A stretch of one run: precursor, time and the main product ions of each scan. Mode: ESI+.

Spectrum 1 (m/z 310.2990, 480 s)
mzs <- c(67.0181, 69.0361, 93.0384, 97.0695, 109.0735, 131.0586, 133.0740, 135.0921, 136.0912, 149.1069, 163.1275, 167.1209, 268.2845, 310.2990)
intensities <- c(52, 62, 104, 89, 81, 52, 50, 86, 47, 71, 53, 50, 86, 1000)

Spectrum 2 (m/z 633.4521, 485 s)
mzs <- c(105.0407, 119.0572, 121.0736, 131.0592, 133.0756, 145.0763, 159.0932, 161.1089, 201.1443, 267.1945, 331.2160, 359.2482, 631.4671, 633.4489)
intensities <- c(339, 340, 414, 357, 406, 391, 327, 399, 358, 323, 572, 459, 548, 1000)

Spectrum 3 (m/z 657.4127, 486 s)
mzs <- c(325.2026, 339.1833, 340.1895, 341.1985, 342.2028, 343.2107, 355.1790, 356.1868, 357.1944, 359.2077, 371.1774, 373.1903, 655.4023, 657.4155)
intensities <- c(101, 303, 115, 1000, 238, 74, 214, 57, 129, 63, 63, 69, 216, 770)

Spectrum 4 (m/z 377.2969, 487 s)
mzs <- c(109.0712, 121.0723, 123.0522, 133.0729, 135.0917, 137.0697, 147.0924, 161.1084, 179.1209, 261.2107, 321.2310, 322.2353, 359.2850, 377.2968)
intensities <- c(111, 74, 1000, 109, 87, 103, 85, 74, 267, 99, 878, 77, 85, 831)

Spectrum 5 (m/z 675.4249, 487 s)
mzs <- c(317.1630, 339.1833, 341.1996, 342.1996, 343.2103, 355.1782, 356.1833, 357.1952, 359.2105, 371.1726, 373.1854, 672.4294, 673.4118, 675.4245)
intensities <- c(483, 607, 921, 281, 568, 680, 378, 346, 295, 697, 269, 550, 824, 1000)

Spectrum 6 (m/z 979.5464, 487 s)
mzs <- c(145.0775, 184.0544, 267.1933, 369.1665, 405.1283, 659.4201, 677.3169, 678.3159, 705.3446, 706.3528, 817.5008, 976.6506, 977.6466, 979.5447)
intensities <- c(26, 29, 23, 20, 26, 40, 80, 32, 24, 36, 23, 22, 49, 1000)

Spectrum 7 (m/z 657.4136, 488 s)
mzs <- c(311.1844, 325.2030, 339.1823, 340.1901, 341.1988, 342.2019, 343.2103, 355.1793, 356.1825, 357.1939, 371.1745, 373.1893, 655.4012, 657.4139)
intensities <- c(28, 33, 131, 49, 1000, 217, 74, 120, 38, 76, 29, 33, 115, 645)

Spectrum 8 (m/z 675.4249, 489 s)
mzs <- c(317.1601, 339.1833, 341.2003, 342.2023, 343.2123, 355.1780, 356.1822, 357.1938, 359.2108, 371.1730, 373.1886, 673.4153, 673.4343, 675.4244)
intensities <- c(264, 433, 1000, 272, 370, 414, 335, 370, 245, 356, 255, 591, 604, 839)

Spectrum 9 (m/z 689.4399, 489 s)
mzs <- c(311.1860, 339.1838, 341.1649, 341.1989, 342.2022, 355.1797, 357.1972, 370.2006, 371.2112, 372.2161, 373.2264, 686.4129, 687.4548, 689.4437)
intensities <- c(141, 196, 144, 1000, 309, 203, 181, 122, 306, 104, 104, 113, 312, 332)

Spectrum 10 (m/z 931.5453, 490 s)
mzs <- c(184.0538, 309.2323, 347.0861, 566.5512, 655.3345, 656.3362, 679.3339, 680.3323, 769.4937, 770.4897, 931.5449)
intensities <- c(6, 8, 8, 11, 43, 18, 35, 10, 12, 6, 1000)

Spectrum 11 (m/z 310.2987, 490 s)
mzs <- c(72.0093, 77.0050, 105.0411, 107.0579, 111.0872, 114.0621, 119.0577, 128.0814, 142.0958, 149.1051, 170.1306, 256.2475, 268.2848, 310.2988)
intensities <- c(194, 64, 66, 77, 78, 114, 79, 63, 162, 59, 60, 122, 144, 1000)

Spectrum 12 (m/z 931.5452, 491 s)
mzs <- c(184.0527, 347.0894, 365.1028, 566.5502, 655.3331, 656.3362, 679.3267, 680.3345, 765.4565, 766.4658, 769.4962, 770.4885, 928.5878, 931.5444)
intensities <- c(8, 5, 6, 8, 38, 16, 64, 18, 16, 7, 14, 11, 7, 1000)

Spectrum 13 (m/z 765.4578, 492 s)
mzs <- c(96.9976, 184.0523, 305.2008, 428.3688, 467.2639, 489.2413, 490.2447, 491.2472, 517.2751, 518.2765, 519.2761, 762.5387, 763.4973, 765.4574)
intensities <- c(7, 7, 8, 16, 8, 148, 50, 6, 135, 40, 6, 6, 12, 1000)

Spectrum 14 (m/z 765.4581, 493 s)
mzs <- c(184.0512, 305.2028, 428.3668, 429.3734, 484.3974, 489.2426, 490.2480, 491.2489, 517.2752, 518.2784, 762.5495, 763.4832, 763.5853, 765.4586)
intensities <- c(14, 13, 61, 25, 12, 176, 59, 17, 149, 41, 21, 20, 10, 1000)

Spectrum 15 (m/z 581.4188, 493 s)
mzs <- c(119.0573, 121.0740, 131.0594, 133.0746, 145.0765, 157.0777, 159.0936, 171.0958, 173.1109, 183.0953, 197.1130, 199.1289, 209.1139, 581.4191)
intensities <- c(1000, 619, 514, 560, 679, 941, 575, 604, 962, 667, 531, 570, 661, 691)

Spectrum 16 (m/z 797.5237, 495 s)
mzs <- c(119.0573, 133.0749, 135.0901, 145.0764, 159.0937, 161.1087, 171.0951, 184.0521, 185.0556, 201.1440, 267.1982, 333.2323, 334.2361, 359.2508)
intensities <- c(57, 63, 55, 65, 59, 73, 54, 1000, 49, 50, 53, 319, 105, 65)

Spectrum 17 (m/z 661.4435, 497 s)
mzs <- c(231.0848, 325.2037, 327.2166, 339.1833, 341.1979, 342.2016, 343.2159, 355.1777, 357.1936, 359.2107, 373.1918, 658.4165, 659.4278, 661.4396)
intensities <- c(121, 337, 115, 272, 538, 302, 296, 266, 334, 153, 131, 317, 1000, 465)

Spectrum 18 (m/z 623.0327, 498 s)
mzs <- c(309.2077, 310.2113, 331.9429, 337.1669, 393.9631, 413.9708, 415.9656, 455.9832, 475.9909, 477.9854, 540.0038, 541.0048, 558.0155, 623.0317)
intensities <- c(406, 97, 84, 70, 167, 115, 89, 143, 165, 308, 821, 89, 257, 1000)

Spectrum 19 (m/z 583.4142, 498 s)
mzs <- c(107.0561, 119.0572, 121.0735, 133.0746, 145.0771, 157.0764, 159.0936, 171.0946, 173.1110, 183.0950, 185.1114, 199.1279, 209.1142, 223.1305)
intensities <- c(485, 809, 500, 429, 481, 1000, 528, 458, 560, 689, 595, 451, 782, 441)

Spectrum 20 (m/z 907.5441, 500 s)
mzs <- c(104.0763, 132.0764, 184.0509, 653.3130, 655.3227, 657.3473, 658.3541, 738.4629, 745.4880, 778.4891, 779.4977, 904.6063, 905.6010, 907.5441)
intensities <- c(18, 10, 16, 34, 16, 55, 22, 14, 16, 23, 20, 23, 28, 1000)

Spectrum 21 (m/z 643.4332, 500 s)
mzs <- c(285.1683, 309.2059, 325.2024, 341.1992, 342.2016, 343.2135, 353.1993, 355.1815, 357.1946, 358.1972, 359.2018, 640.4122, 641.4174, 643.4310)
intensities <- c(29, 37, 119, 230, 53, 32, 50, 35, 500, 109, 28, 27, 1000, 540)

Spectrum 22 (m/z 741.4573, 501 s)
mzs <- c(104.0767, 121.0742, 135.0914, 184.0526, 243.0672, 307.2163, 491.2582, 492.2625, 493.2679, 555.4963, 556.4960, 738.5535, 739.5594, 741.4572)
intensities <- c(9, 9, 9, 16, 8, 20, 245, 80, 18, 33, 11, 21, 14, 1000)

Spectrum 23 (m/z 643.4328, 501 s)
mzs <- c(325.2042, 326.2059, 339.1802, 341.1990, 342.2021, 343.2154, 353.1978, 355.1770, 357.1938, 358.1975, 359.2109, 388.1958, 641.4174, 643.4333)
intensities <- c(275, 69, 34, 439, 108, 55, 29, 52, 180, 48, 37, 48, 643, 1000)

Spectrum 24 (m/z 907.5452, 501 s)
mzs <- c(184.0528, 465.3271, 653.3134, 657.3478, 738.4668, 739.4623, 741.4567, 742.4593, 765.4586, 778.4926, 904.6095, 905.5888, 905.6267, 907.5449)
intensities <- c(69, 32, 46, 52, 47, 43, 43, 48, 53, 38, 58, 38, 45, 1000)

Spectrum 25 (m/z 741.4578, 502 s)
mzs <- c(123.0900, 135.0913, 184.0516, 215.1597, 307.2149, 313.2619, 331.2184, 491.2584, 492.2604, 493.2703, 555.4972, 738.5540, 739.5645, 741.4578)
intensities <- c(15, 26, 40, 20, 51, 25, 20, 293, 90, 26, 25, 20, 18, 1000)

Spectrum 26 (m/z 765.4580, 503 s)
mzs <- c(184.0526, 243.0670, 428.3661, 489.2452, 491.2585, 492.2600, 515.2597, 516.2626, 517.2672, 762.4846, 762.5887, 763.4985, 763.5851, 765.4587)
intensities <- c(24, 19, 31, 14, 146, 48, 164, 57, 17, 17, 22, 125, 16, 1000)

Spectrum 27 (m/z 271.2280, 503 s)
mzs <- c(81.0366, 93.0381, 95.0534, 105.0394, 107.0561, 109.0717, 119.0580, 121.0733, 133.0750, 135.0909, 145.0769, 147.0912, 159.0946, 173.1084)
intensities <- c(402, 466, 536, 707, 982, 868, 708, 746, 1000, 518, 716, 772, 463, 397)

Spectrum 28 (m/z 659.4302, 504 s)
mzs <- c(159.0938, 267.1974, 325.2023, 339.1826, 341.1981, 342.2014, 343.2127, 355.1787, 357.1951, 358.1966, 359.2125, 371.1772, 657.4146, 659.4275)
intensities <- c(153, 209, 127, 342, 1000, 214, 134, 253, 846, 148, 106, 154, 673, 629)

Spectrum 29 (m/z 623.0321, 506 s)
mzs <- c(289.9310, 331.9433, 351.9517, 393.9636, 413.9703, 415.9662, 455.9824, 457.9776, 475.9898, 477.9857, 540.0040, 541.0066, 558.0140, 623.0324)
intensities <- c(59, 98, 75, 195, 116, 118, 180, 58, 194, 341, 858, 110, 265, 1000)

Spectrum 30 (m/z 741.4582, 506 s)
mzs <- c(127.0143, 184.0527, 243.0668, 305.2001, 489.2427, 490.2456, 491.2571, 493.2734, 494.2758, 555.4983, 738.4780, 738.5472, 739.4592, 741.4576)
intensities <- c(15, 44, 12, 14, 152, 50, 29, 137, 42, 20, 13, 12, 17, 1000)

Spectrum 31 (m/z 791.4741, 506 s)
mzs <- c(121.0727, 184.0527, 305.2000, 489.2432, 490.2452, 491.2461, 543.2921, 544.2944, 545.2953, 770.5662, 788.5670, 789.5140, 789.5707, 791.4745)
intensities <- c(7, 43, 9, 235, 54, 8, 89, 34, 12, 9, 17, 15, 12, 1000)

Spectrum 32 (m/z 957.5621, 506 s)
mzs <- c(147.0927, 184.0553, 518.4858, 519.4937, 520.5032, 643.4315, 655.3303, 656.3361, 705.3489, 791.4714, 792.4823, 955.5338, 955.6061, 957.5615)
intensities <- c(28, 24, 35, 26, 25, 45, 89, 29, 50, 86, 31, 29, 33, 1000)

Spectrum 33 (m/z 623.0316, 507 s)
mzs <- c(289.9312, 331.9427, 351.9502, 393.9634, 413.9688, 415.9648, 455.9827, 457.9794, 475.9901, 477.9858, 540.0041, 541.0071, 558.0148, 623.0321)
intensities <- c(45, 83, 73, 140, 99, 97, 149, 58, 162, 275, 790, 91, 240, 1000)

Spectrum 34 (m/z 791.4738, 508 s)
mzs <- c(104.0772, 121.0745, 128.1166, 149.1055, 161.1106, 184.0523, 489.2408, 490.2444, 543.2934, 770.5650, 771.5591, 788.5697, 789.5134, 791.4749)
intensities <- c(79, 40, 35, 29, 33, 296, 239, 122, 91, 43, 33, 91, 286, 1000)

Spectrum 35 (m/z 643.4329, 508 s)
mzs <- c(324.1963, 325.2015, 339.1832, 341.1983, 355.1780, 356.1828, 357.1955, 388.1982, 498.4631, 516.4749, 517.4748, 640.4074, 641.4177, 643.4315)
intensities <- c(40, 82, 61, 216, 128, 52, 80, 52, 47, 75, 36, 56, 456, 1000)

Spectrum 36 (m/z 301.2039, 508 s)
mzs <- c(105.0390, 107.0561, 119.0575, 131.0597, 133.0747, 145.0759, 147.0927, 149.0721, 157.0794, 159.0924, 161.0726, 163.0887, 171.0950, 175.0904)
intensities <- c(566, 790, 772, 552, 610, 854, 433, 676, 447, 568, 596, 1000, 435, 773)

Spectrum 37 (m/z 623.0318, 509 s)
mzs <- c(331.9424, 351.9508, 393.9633, 413.9709, 415.9665, 455.9823, 475.9902, 477.9856, 540.0039, 541.0073, 558.0161, 620.4100, 620.9135, 623.0318)
intensities <- c(94, 64, 200, 138, 104, 172, 183, 309, 807, 94, 253, 64, 64, 1000)

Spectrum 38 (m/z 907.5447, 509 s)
mzs <- c(184.0522, 313.2646, 347.0835, 651.2976, 652.3018, 659.3655, 660.3646, 745.4913, 746.4976, 905.6097, 907.5436)
intensities <- c(7, 6, 5, 17, 8, 59, 20, 13, 5, 5, 1000)

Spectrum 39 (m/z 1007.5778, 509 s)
mzs <- c(341.2014, 343.1798, 355.1804, 357.1948, 371.1761, 373.1906, 679.3276, 680.3386, 731.3683, 732.3666, 845.5163, 1004.6420, 1005.6158, 1007.5772)
intensities <- c(26, 11, 13, 15, 10, 11, 36, 17, 72, 24, 15, 13, 20, 1000)

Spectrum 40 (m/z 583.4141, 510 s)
mzs <- c(107.0558, 119.0570, 133.0748, 135.0906, 143.0602, 145.0760, 157.0765, 171.0950, 173.1106, 183.0948, 185.1111, 199.1277, 209.1137, 261.1482)
intensities <- c(596, 892, 625, 615, 613, 987, 813, 675, 1000, 737, 641, 566, 836, 597)

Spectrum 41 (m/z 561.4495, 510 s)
mzs <- c(105.0398, 121.0733, 131.0593, 133.0748, 145.0758, 147.0926, 171.0944, 203.1599, 213.1446, 231.1576, 305.1989, 313.2620, 314.2662, 457.2860)
intensities <- c(63, 69, 67, 175, 70, 143, 67, 84, 232, 252, 241, 1000, 202, 56)

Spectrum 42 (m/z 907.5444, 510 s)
mzs <- c(184.0531, 311.2491, 313.2640, 497.3014, 651.2993, 652.3054, 659.3627, 660.3668, 698.4277, 699.4340, 745.4899, 767.4783, 768.4816, 907.5450)
intensities <- c(8, 9, 13, 8, 37, 13, 82, 29, 13, 8, 14, 33, 22, 1000)

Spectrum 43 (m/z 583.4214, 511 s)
mzs <- c(119.0576, 121.0732, 133.0749, 135.0906, 145.0760, 147.0920, 157.0772, 159.0938, 161.1088, 171.0952, 173.1113, 183.0963, 307.2153, 333.2318)
intensities <- c(721, 644, 765, 777, 864, 645, 855, 686, 1000, 913, 826, 632, 930, 703)

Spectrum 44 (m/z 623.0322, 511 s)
mzs <- c(309.2068, 331.9438, 337.1682, 351.9506, 393.9640, 413.9700, 415.9667, 455.9829, 475.9893, 477.9856, 540.0031, 541.0084, 558.0151, 623.0317)
intensities <- c(253, 73, 65, 66, 155, 85, 112, 136, 159, 262, 717, 78, 250, 1000)

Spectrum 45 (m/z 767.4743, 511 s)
mzs <- c(161.1089, 243.0679, 307.2144, 331.2160, 333.2328, 428.3645, 489.2416, 491.2582, 492.2611, 493.2666, 517.2745, 518.2786, 519.2859, 767.4735)
intensities <- c(11, 7, 10, 8, 20, 7, 7, 142, 45, 8, 106, 29, 7, 1000)

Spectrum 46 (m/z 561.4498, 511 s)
mzs <- c(105.0391, 119.0582, 133.0741, 147.0925, 171.0942, 213.1464, 231.1573, 282.2662, 305.1973, 310.2986, 313.2624, 347.2111, 459.3027, 559.3862)
intensities <- c(171, 307, 470, 287, 178, 510, 215, 293, 231, 420, 1000, 208, 295, 264)

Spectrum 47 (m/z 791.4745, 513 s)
mzs <- c(104.0766, 132.0749, 161.1094, 184.0525, 243.0679, 333.2335, 515.2589, 516.2618, 517.2739, 518.2797, 519.2802, 788.5718, 789.5173, 791.4739)
intensities <- c(17, 8, 9, 13, 23, 9, 145, 50, 141, 41, 7, 6, 6, 1000)

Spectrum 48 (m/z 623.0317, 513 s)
mzs <- c(309.2072, 331.9435, 337.1673, 351.9518, 393.9638, 413.9703, 415.9662, 455.9822, 475.9896, 477.9858, 540.0043, 541.0067, 558.0146, 623.0317)
intensities <- c(221, 85, 58, 58, 167, 98, 111, 142, 159, 298, 800, 87, 267, 1000)

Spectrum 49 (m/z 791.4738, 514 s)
mzs <- c(104.0770, 132.0754, 184.0523, 243.0674, 333.2332, 338.3328, 515.2588, 516.2620, 517.2740, 518.2798, 788.5666, 789.5140, 789.5654, 791.4737)
intensities <- c(41, 27, 32, 25, 11, 12, 167, 51, 166, 48, 16, 17, 12, 1000)

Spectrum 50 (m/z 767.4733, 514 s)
mzs <- c(133.0745, 159.0934, 161.1090, 184.0536, 331.2164, 333.2324, 428.3658, 491.2595, 492.2608, 493.2654, 517.2746, 518.2756, 765.4792, 767.4729)
intensities <- c(17, 18, 24, 37, 18, 45, 22, 163, 55, 15, 152, 42, 14, 1000)

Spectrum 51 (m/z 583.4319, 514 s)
mzs <- c(107.0558, 119.0567, 133.0748, 143.0596, 145.0757, 147.0923, 157.0766, 159.0930, 161.1086, 171.0955, 173.1101, 185.1107, 209.1131, 583.4312)
intensities <- c(528, 483, 621, 478, 615, 723, 512, 664, 490, 587, 528, 512, 568, 1000)

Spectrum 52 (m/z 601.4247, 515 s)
mzs <- c(119.0581, 121.0738, 133.0747, 135.0921, 145.0767, 147.0920, 149.1082, 159.0942, 161.1103, 173.1104, 175.1259, 187.1291, 583.4161, 598.5007)
intensities <- c(534, 827, 735, 791, 519, 1000, 536, 749, 563, 717, 602, 489, 576, 506)

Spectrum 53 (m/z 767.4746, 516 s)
mzs <- c(104.0757, 184.0513, 310.2127, 313.2626, 333.2332, 428.3691, 491.2598, 492.2599, 517.2733, 518.2753, 570.4830, 764.5607, 765.5190, 767.4736)
intensities <- c(35, 87, 35, 35, 54, 45, 136, 50, 154, 57, 37, 29, 44, 1000)

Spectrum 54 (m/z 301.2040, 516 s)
mzs <- c(93.0371, 95.0552, 105.0401, 107.0558, 109.0353, 119.0582, 121.0734, 133.0752, 145.0760, 157.0772, 161.0734, 163.0882, 173.1096, 175.0904)
intensities <- c(374, 451, 622, 503, 327, 350, 514, 352, 529, 627, 327, 1000, 392, 683)

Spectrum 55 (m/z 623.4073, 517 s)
mzs <- c(309.2074, 310.2107, 331.9431, 337.1675, 393.9637, 413.9697, 415.9660, 455.9821, 475.9897, 477.9845, 540.0038, 541.0057, 558.0146, 623.4074)
intensities <- c(1000, 215, 49, 154, 101, 59, 53, 79, 86, 156, 404, 46, 129, 47)

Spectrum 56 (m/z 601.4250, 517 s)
mzs <- c(107.0563, 109.0714, 121.0727, 135.0907, 145.0757, 147.0911, 159.0942, 161.1104, 173.1108, 175.1263, 185.1112, 187.1286, 583.4139, 598.5018)
intensities <- c(790, 667, 845, 792, 642, 917, 1000, 805, 841, 831, 675, 627, 941, 622)

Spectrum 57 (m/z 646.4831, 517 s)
mzs <- c(119.0577, 159.0941, 173.1106, 223.0778, 325.2046, 328.2511, 329.2562, 341.1985, 343.2162, 357.1958, 584.3887, 643.4357, 643.5457, 644.4271)
intensities <- c(86, 101, 112, 134, 90, 188, 252, 312, 167, 179, 98, 1000, 130, 726)

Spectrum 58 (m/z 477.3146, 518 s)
mzs <- c(153.0306, 165.0688, 166.0740, 167.0729, 171.0437, 171.0935, 184.0496, 228.0222, 253.0543, 365.1876, 474.3506, 475.3163, 475.4038, 477.3144)
intensities <- c(219, 898, 86, 51, 50, 53, 73, 39, 48, 243, 85, 109, 54, 1000)

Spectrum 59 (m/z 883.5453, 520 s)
mzs <- c(104.0768, 133.0745, 184.0527, 482.3595, 489.2443, 510.3875, 631.3329, 701.6132, 717.4701, 866.6158, 867.6043, 881.5638, 881.6163, 883.5448)
intensities <- c(101, 41, 245, 93, 40, 78, 41, 66, 46, 50, 43, 45, 65, 1000)

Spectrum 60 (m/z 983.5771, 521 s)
mzs <- c(655.3325, 656.3374, 731.3656, 732.3671, 733.3785, 821.5193, 822.5212, 981.5776, 983.5769)
intensities <- c(32, 12, 57, 20, 5, 13, 7, 5, 1000)

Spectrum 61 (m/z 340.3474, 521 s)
mzs <- c(81.0365, 86.0257, 95.0550, 97.0717, 107.0564, 130.0962, 135.0922, 145.0756, 149.1084, 163.1248, 173.1115, 265.1878, 338.3337, 340.3480)
intensities <- c(89, 43, 91, 57, 50, 49, 58, 55, 71, 46, 45, 44, 67, 1000)

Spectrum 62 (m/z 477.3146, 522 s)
mzs <- c(125.0325, 135.0167, 153.0305, 154.0346, 165.0679, 171.0431, 172.0451, 253.0535, 305.1615, 365.1848, 366.1893, 417.2899, 418.2950, 477.3142)
intensities <- c(145, 72, 595, 60, 70, 458, 39, 38, 98, 246, 50, 122, 31, 1000)

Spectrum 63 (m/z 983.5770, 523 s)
mzs <- c(369.1778, 371.1784, 655.3303, 656.3243, 731.3648, 732.3556, 793.4902, 821.5291, 979.6147, 980.6073, 980.6546, 980.7704, 981.6229, 983.5774)
intensities <- c(16, 16, 37, 15, 58, 15, 17, 24, 17, 26, 27, 16, 34, 1000)

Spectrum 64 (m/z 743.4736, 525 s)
mzs <- c(184.0524, 307.2180, 309.2308, 313.2633, 331.2165, 428.3693, 489.2403, 491.2579, 492.2612, 493.2733, 494.2752, 495.2859, 496.2906, 743.4729)
intensities <- c(30, 9, 31, 13, 8, 13, 10, 127, 34, 117, 34, 22, 9, 1000)

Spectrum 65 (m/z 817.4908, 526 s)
mzs <- c(93.0390, 145.0743, 184.0515, 243.0688, 515.2581, 516.2612, 517.2643, 543.2905, 544.2928, 545.2997, 635.5212, 814.5726, 815.5399, 817.4899)
intensities <- c(6, 7, 34, 17, 168, 54, 17, 133, 43, 10, 6, 8, 15, 1000)

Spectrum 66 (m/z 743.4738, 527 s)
mzs <- c(135.0911, 184.0527, 309.2297, 313.2618, 336.3165, 428.3698, 489.2435, 491.2587, 492.2632, 493.2738, 494.2746, 495.2912, 740.4865, 743.4726)
intensities <- c(10, 70, 17, 13, 30, 12, 24, 128, 32, 102, 34, 38, 10, 1000)

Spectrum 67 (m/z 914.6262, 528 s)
mzs <- c(104.0771, 184.0527, 257.2119, 275.2248, 280.2500, 376.3145, 394.3239, 510.3887, 554.4907, 555.4965, 572.5007, 910.5619, 911.5670, 912.5729)
intensities <- c(423, 379, 563, 364, 943, 491, 454, 331, 901, 325, 971, 499, 1000, 368)

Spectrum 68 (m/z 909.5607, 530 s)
mzs <- c(313.2607, 653.3171, 654.3168, 659.3636, 660.3686, 661.3651, 747.5081, 748.5109, 909.5601)
intensities <- c(14, 25, 10, 67, 21, 6, 14, 5, 1000)

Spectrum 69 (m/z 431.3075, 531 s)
mzs <- c(105.0407, 133.0739, 135.0891, 165.0681, 166.0713, 185.1099, 199.1262, 225.1420, 254.1818, 281.2113, 379.3242, 429.3096, 429.3700, 431.3059)
intensities <- c(47, 45, 41, 231, 78, 75, 39, 51, 48, 78, 56, 38, 40, 1000)

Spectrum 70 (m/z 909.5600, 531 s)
mzs <- c(313.2633, 653.3163, 654.3204, 659.3631, 660.3683, 661.3688, 747.5031, 748.5075, 909.5599)
intensities <- c(6, 29, 10, 77, 24, 7, 10, 6, 1000)

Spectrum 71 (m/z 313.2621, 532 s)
mzs <- c(93.0368, 95.0539, 105.0409, 107.0554, 119.0568, 121.0715, 131.0557, 135.0537, 135.0895, 145.0793, 157.0781, 159.0941, 161.1082, 313.2617)
intensities <- c(442, 427, 405, 683, 513, 359, 425, 472, 332, 484, 570, 1000, 356, 720)

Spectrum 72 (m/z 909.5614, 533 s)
mzs <- c(104.0732, 259.1534, 467.3423, 572.3958, 653.3173, 659.3645, 769.4882, 770.4999, 851.5604, 892.6415, 893.6410, 907.5391, 907.6044, 909.5596)
intensities <- c(14, 19, 16, 20, 29, 79, 29, 22, 20, 62, 45, 21, 14, 1000)

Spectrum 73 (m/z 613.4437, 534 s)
mzs <- c(84.9962, 175.1255, 193.1397, 295.1785, 311.1514, 339.1816, 341.1986, 355.1738, 357.1939, 358.1996, 610.5037, 611.4285, 611.5063, 613.4427)
intensities <- c(174, 93, 126, 278, 118, 122, 200, 88, 680, 165, 949, 760, 496, 1000)

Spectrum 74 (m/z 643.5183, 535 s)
mzs <- c(245.2107, 256.2484, 262.2385, 263.2418, 280.2502, 281.2540, 334.3002, 500.4797, 501.4823, 502.4869, 518.4904, 519.4941, 520.4977, 625.5065)
intensities <- c(37, 37, 644, 135, 236, 50, 44, 959, 360, 65, 1000, 386, 70, 43)

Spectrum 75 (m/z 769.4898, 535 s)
mzs <- c(184.0520, 309.2304, 333.2318, 471.2917, 493.2739, 494.2769, 495.2871, 517.2747, 518.2782, 519.2803, 767.4799, 767.5239, 769.4896)
intensities <- c(22, 7, 6, 6, 125, 34, 8, 127, 42, 7, 7, 5, 1000)

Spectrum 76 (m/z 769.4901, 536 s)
mzs <- c(161.1095, 184.0520, 309.2311, 333.2328, 493.2731, 494.2774, 508.1679, 517.2750, 518.2763, 519.2852, 730.4077, 766.5864, 767.4844, 769.4893)
intensities <- c(10, 55, 11, 11, 119, 36, 11, 144, 49, 10, 11, 13, 14, 1000)

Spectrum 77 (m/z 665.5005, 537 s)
mzs <- c(129.9762, 147.9885, 329.1029, 357.0996, 389.1264, 538.5182, 540.4728, 541.4748, 542.4775, 558.4845, 559.4867, 560.4910, 663.4572, 665.4994)
intensities <- c(165, 833, 178, 167, 106, 103, 856, 331, 70, 947, 358, 81, 47, 1000)

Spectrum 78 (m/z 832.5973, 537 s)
mzs <- c(104.0770, 132.0754, 184.0524, 624.4484, 664.4795, 665.4943, 705.5152, 746.5223, 747.5240, 786.5544, 787.5585, 788.5583, 814.5892, 832.5966)
intensities <- c(266, 240, 113, 108, 186, 155, 92, 459, 197, 1000, 547, 172, 145, 956)

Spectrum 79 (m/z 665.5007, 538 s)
mzs <- c(101.9419, 129.9760, 147.9885, 500.4772, 538.5162, 539.5187, 540.4734, 541.4771, 542.4814, 558.4844, 559.4871, 560.4892, 663.4570, 665.4986)
intensities <- c(31, 172, 979, 41, 121, 40, 925, 387, 53, 1000, 380, 79, 44, 997)

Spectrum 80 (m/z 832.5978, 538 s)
mzs <- c(104.0769, 132.0758, 184.0526, 624.4496, 664.4806, 665.4926, 705.5186, 746.5234, 747.5245, 786.5548, 787.5574, 788.5608, 814.5883, 832.5970)
intensities <- c(268, 233, 141, 112, 168, 176, 95, 464, 290, 959, 540, 129, 114, 1000)

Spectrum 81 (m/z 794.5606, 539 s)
mzs <- c(104.0767, 105.0800, 132.0757, 133.0765, 135.0903, 178.0866, 184.0521, 307.2153, 385.2641, 517.2740, 544.3611, 791.5886, 792.6217, 794.5604)
intensities <- c(212, 15, 94, 17, 17, 21, 174, 35, 14, 14, 14, 41, 29, 1000)

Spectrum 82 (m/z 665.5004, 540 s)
mzs <- c(129.9766, 147.9890, 148.9909, 349.2637, 538.5153, 539.5231, 540.4725, 541.4761, 542.4817, 558.4847, 559.4875, 560.4931, 663.4535, 665.5003)
intensities <- c(137, 838, 30, 34, 92, 46, 882, 323, 57, 940, 364, 58, 44, 1000)

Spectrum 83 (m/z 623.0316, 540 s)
mzs <- c(165.1416, 207.1549, 262.2383, 331.9432, 393.9632, 413.9716, 415.9662, 455.9821, 475.9890, 477.9851, 540.0043, 541.0062, 558.0149, 623.0317)
intensities <- c(81, 91, 114, 69, 153, 104, 110, 134, 157, 287, 769, 95, 242, 1000)

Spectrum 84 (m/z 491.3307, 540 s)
mzs <- c(105.0386, 109.0722, 123.0115, 123.0897, 125.0688, 165.0688, 267.0646, 379.2010, 380.2069, 381.2249, 488.3636, 488.4094, 489.3914, 491.3311)
intensities <- c(35, 30, 28, 36, 21, 133, 33, 423, 70, 35, 26, 29, 48, 1000)

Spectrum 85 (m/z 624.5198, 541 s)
mzs <- c(165.1411, 207.1557, 262.2384, 393.9627, 455.9831, 475.9901, 477.9859, 540.0041, 558.0164, 622.0287, 624.5198)
intensities <- c(21, 28, 23, 31, 25, 30, 46, 127, 44, 1000, 175)

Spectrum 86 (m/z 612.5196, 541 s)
mzs <- c(84.9953, 144.0768, 177.1417, 195.1546, 239.2214, 257.2328, 295.1781, 297.1938, 298.1975, 355.1786, 357.1942, 609.4210, 610.5040, 612.5193)
intensities <- c(154, 35, 65, 84, 32, 44, 58, 237, 47, 34, 25, 29, 106, 1000)

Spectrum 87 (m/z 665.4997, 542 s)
mzs <- c(129.9756, 147.9886, 327.2204, 349.2649, 359.2102, 538.5168, 539.5201, 540.4731, 541.4769, 542.4786, 558.4843, 559.4893, 560.4892, 665.5010)
intensities <- c(157, 915, 46, 47, 51, 103, 45, 930, 363, 78, 1000, 407, 95, 996)

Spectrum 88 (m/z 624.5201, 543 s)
mzs <- c(165.1410, 207.1555, 393.9632, 455.9826, 475.9896, 477.9852, 540.0045, 558.0161, 622.0291, 624.5200)
intensities <- c(21, 29, 28, 26, 25, 48, 127, 41, 1000, 209)

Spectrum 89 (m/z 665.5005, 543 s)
mzs <- c(129.9763, 147.9889, 300.2789, 327.2200, 359.2110, 538.5206, 540.4740, 541.4760, 542.4827, 558.4847, 559.4876, 560.4894, 663.4670, 665.4998)
intensities <- c(178, 898, 43, 59, 82, 101, 896, 324, 45, 950, 335, 77, 60, 1000)

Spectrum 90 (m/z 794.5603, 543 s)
mzs <- c(104.0769, 105.0811, 128.1159, 132.0755, 133.0788, 178.0850, 184.0519, 185.0566, 466.3135, 791.5364, 791.5823, 792.5957, 792.6458, 794.5597)
intensities <- c(200, 15, 10, 109, 11, 20, 176, 9, 14, 12, 16, 22, 25, 1000)

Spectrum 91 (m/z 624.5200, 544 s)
mzs <- c(165.1409, 207.1552, 393.9637, 455.9831, 475.9888, 477.9842, 540.0036, 558.0145, 622.0287, 624.5197)
intensities <- c(24, 31, 25, 25, 27, 49, 130, 39, 1000, 194)

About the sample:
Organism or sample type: Sarcophyton glaucum
Mass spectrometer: maXis
Latitude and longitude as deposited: 7.31 N, 134.52 E
Method: C18 reverse phase, ESI positive, maXis
Genotype: clade D
Extract: dichloromethane-methanol (1:1)
Material: soft coral tissue, dried
Data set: Sarcophyton coral samples from Palau
Tags: coral
